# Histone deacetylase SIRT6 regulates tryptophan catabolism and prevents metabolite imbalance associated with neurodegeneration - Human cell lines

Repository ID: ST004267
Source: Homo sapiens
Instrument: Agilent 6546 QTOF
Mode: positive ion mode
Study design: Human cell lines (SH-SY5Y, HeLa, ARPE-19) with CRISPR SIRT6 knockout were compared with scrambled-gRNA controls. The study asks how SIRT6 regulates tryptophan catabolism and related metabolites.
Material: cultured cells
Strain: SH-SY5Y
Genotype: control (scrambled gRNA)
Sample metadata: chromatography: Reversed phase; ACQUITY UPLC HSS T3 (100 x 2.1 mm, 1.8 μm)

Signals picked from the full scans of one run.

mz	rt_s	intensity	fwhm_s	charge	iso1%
672.140	417	2.0e4	6	3	78
832.582	417	1.7e4	11	2	71
241.104	417	1.7e4	6	-	-
857.001	417	1.4e4	5	-	-
917.077	417	1.3e4	5	-	-
864.463	418	9.0e4	8	1	34
864.605	418	7.2e4	8	1	62
364.702	418	6.8e4	5	2	50
756.031	418	6.3e4	8	2	71
756.281	418	5.7e4	8	-	-
728.395	418	5.2e4	6	1	40
200.035	418	4.1e4	5	-	-
222.017	418	3.1e4	5	-	-
389.177	418	2.5e4	6	-	-
756.655	418	2.3e4	8	1	56
179.067	418	2.0e4	5	-	-
333.115	418	1.7e4	13	-	-
542.969	418	1.5e4	5	3	91
195.099	418	1.3e4	5	-	-
421.174	419	8.6e4	6	1	17
321.785	419	1.7e4	5	-	-
868.885	419	1.5e4	16	-	-
156.042	421	1.8e4	21	-	-
758.032	421	1.4e4	6	-	-
158.154	422	2.3e4	5	-	-
131.170	422	1.7e4	5	-	-
285.097	422	1.4e4	45	-	-
913.041	422	1.3e4	10	1	79
237.649	422	1.3e4	6	-	-
327.200	423	7.5e4	5	-	-
869.318	423	6.7e4	9	-	-
495.147	423	2.9e4	5	-	-
358.197	423	2.8e4	6	-	-
365.156	423	2.6e4	5	-	-
869.029	423	1.7e4	15	-	-
913.328	423	1.7e4	11	-	-
308.104	423	1.6e4	6	-	-
913.185	423	1.5e4	13	1	73
867.896	423	1.3e4	10	-	-
222.079	424	6.4e4	5	-	-
244.061	424	5.7e4	5	-	-
317.110	424	4.9e4	5	-	-
869.173	424	3.7e4	13	-	-
676.313	424	2.7e4	5	-	-
913.473	424	2.6e4	9	-	-
690.976	424	2.5e4	9	-	-
913.617	424	2.5e4	9	-	-
153.052	424	2.4e4	8	-	-
913.757	424	2.2e4	9	-	-
874.608	424	2.0e4	13	-	-
913.901	424	1.8e4	9	-	-
267.042	424	1.7e4	6	-	-
242.060	424	1.7e4	6	-	-
113.060	424	1.3e4	6	-	-
479.093	426	8.2e4	5	1	20
761.532	426	8.1e4	6	-	-
761.408	426	7.8e4	6	-	-
761.282	426	7.6e4	6	2	57
366.162	426	6.5e4	5	-	-
761.157	426	5.7e4	6	2	111
171.099	426	4.4e4	8	-	-
344.181	426	3.8e4	6	1	32
761.031	426	3.4e4	8	1	74
761.907	426	3.2e4	8	-	-
760.906	426	2.0e4	8	-	-
431.225	426	1.5e4	5	-	-
874.752	426	1.4e4	11	-	-
174.112	426	1.3e4	8	-	-
254.102	427	7.8e4	5	-	-
276.084	427	4.6e4	5	-	-
192.174	427	2.8e4	6	-	-
190.089	427	2.3e4	5	-	-
259.084	427	2.1e4	5	-	-
501.075	427	2.0e4	5	-	-
494.257	427	1.7e4	5	-	-
478.234	427	1.5e4	6	-	-
459.207	427	1.3e4	5	-	-
873.038	427	1.2e4	11	-	-
874.894	427	1.2e4	11	-	-
192.149	428	5.1e4	5	-	-
185.078	428	3.4e4	6	-	-
172.097	428	3.3e4	5	-	-
237.089	428	3.0e4	4	-	-
473.169	428	1.4e4	9	-	-
295.165	429	5.5e4	5	-	-
187.096	429	4.6e4	6	-	-
246.390	429	4.2e4	5	-	-
363.248	429	4.0e4	5	-	-
378.132	429	3.2e4	5	-	-
246.406	429	2.4e4	5	-	-
275.144	429	2.3e4	5	-	-
292.129	429	2.2e4	5	-	-
590.229	429	2.0e4	5	-	-
873.184	429	1.5e4	10	-	-
492.210	429	1.3e4	5	-	-
363.162	431	7.4e4	5	1	18
873.900	431	5.2e4	10	-	-
258.112	431	4.9e4	8	-	-
873.614	431	4.6e4	8	-	-
873.757	431	4.3e4	8	-	-
874.041	431	3.9e4	10	-	-
873.471	431	3.5e4	8	1	55
874.183	431	3.1e4	11	-	-
873.328	431	2.5e4	9	-	-
874.325	431	2.2e4	14	-	-
515.217	431	1.9e4	9	-	-
358.206	431	1.6e4	6	-	-
212.089	432	1.0e5	6	-	-
333.155	432	5.3e4	5	-	-
329.149	432	4.6e4	5	-	-
319.138	432	2.3e4	6	-	-
473.223	432	1.2e4	9	-	-
773.329	433	1.0e5	5	1	43
320.590	433	7.2e4	5	2	29
795.311	433	5.2e4	5	1	40
316.211	433	5.0e4	5	-	-
321.987	433	4.1e4	125	-	-
360.212	433	4.0e4	6	-	-
433.203	433	3.1e4	6	-	-
259.114	433	2.4e4	6	-	-
409.205	433	2.4e4	5	-	-
233.149	433	1.9e4	4	-	-
387.223	433	1.5e4	5	-	-
245.196	433	1.3e4	5	-	-
144.102	433	1.3e4	10	-	-
441.233	434	8.6e4	6	1	28
361.124	434	7.0e4	10	1	20
117.091	434	3.4e4	6	-	-
208.132	434	3.2e4	5	-	-
252.206	434	2.5e4	5	-	-
182.064	434	2.3e4	10	-	-
73.064	436	7.9e4	6	-	-
166.143	436	4.0e4	5	-	-
247.183	436	3.8e4	9	-	-
59.049	436	3.7e4	6	-	-
131.106	436	3.4e4	6	-	-
539.173	436	2.1e4	5	-	-
187.072	436	2.0e4	6	-	-
160.133	436	1.7e4	6	-	-
213.109	436	1.7e4	11	-	-
607.238	436	1.5e4	5	-	-
453.230	436	1.4e4	10	-	-
155.106	436	1.3e4	6	-	-
306.144	436	1.2e4	5	-	-
265.154	437	9.3e4	5	1	17
301.473	437	6.8e4	124	-	-
371.226	437	5.4e4	6	-	-
261.144	437	2.8e4	9	-	-
409.182	437	2.2e4	6	-	-
378.167	437	1.6e4	8	-	-
318.164	437	1.5e4	6	-	-
235.670	437	1.3e4	8	-	-
474.254	437	1.3e4	8	-	-
174.021	438	6.1e4	8	-	-
452.241	438	5.8e4	5	2	42
223.094	438	4.5e4	5	-	-
136.112	438	2.3e4	6	-	-
288.122	438	2.2e4	5	-	-
183.101	438	2.2e4	6	-	-
218.138	438	1.5e4	9	-	-
328.222	438	1.4e4	6	-	-
311.119	438	1.4e4	5	-	-
628.900	438	1.2e4	123	-	-
383.228	439	4.8e4	8	1	25
421.174	439	4.1e4	5	-	-
503.143	439	1.6e4	5	-	-
455.158	441	6.1e4	5	-	-
337.089	441	5.5e4	5	-	-
422.158	441	3.5e4	5	1	25
490.129	441	1.2e4	10	-	-
404.147	441	1.2e4	5	-	-
334.139	442	8.2e4	5	-	-
320.123	442	7.1e4	6	1	16
297.126	442	5.9e4	5	-	-
190.089	442	5.3e4	5	-	-
493.195	442	2.1e4	5	-	-
264.081	442	2.0e4	9	-	-
110.020	442	1.9e4	154	-	-
588.952	442	1.7e4	5	3	119
340.464	442	1.3e4	10	3	52
259.201	443	7.3e4	5	-	-
217.097	443	4.2e4	4	-	-
462.182	443	2.3e4	5	2	62
923.356	443	2.3e4	5	-	-
253.115	443	1.8e4	5	-	-
512.270	443	1.3e4	10	-	-
407.188	444	6.4e4	6	1	20
73.064	444	4.5e4	5	-	-
477.229	444	2.9e4	6	1	27
402.232	444	2.0e4	6	-	-
320.160	444	1.4e4	8	-	-
614.288	446	1.1e5	6	2	64
262.110	446	9.0e4	5	-	-
378.214	446	5.3e4	5	1	26
625.279	446	3.5e4	6	2	56
261.144	446	3.4e4	5	-	-
455.249	446	3.4e4	8	1	23
357.285	446	2.8e4	5	-	-
192.065	446	2.6e4	5	-	-
283.126	446	2.5e4	6	-	-
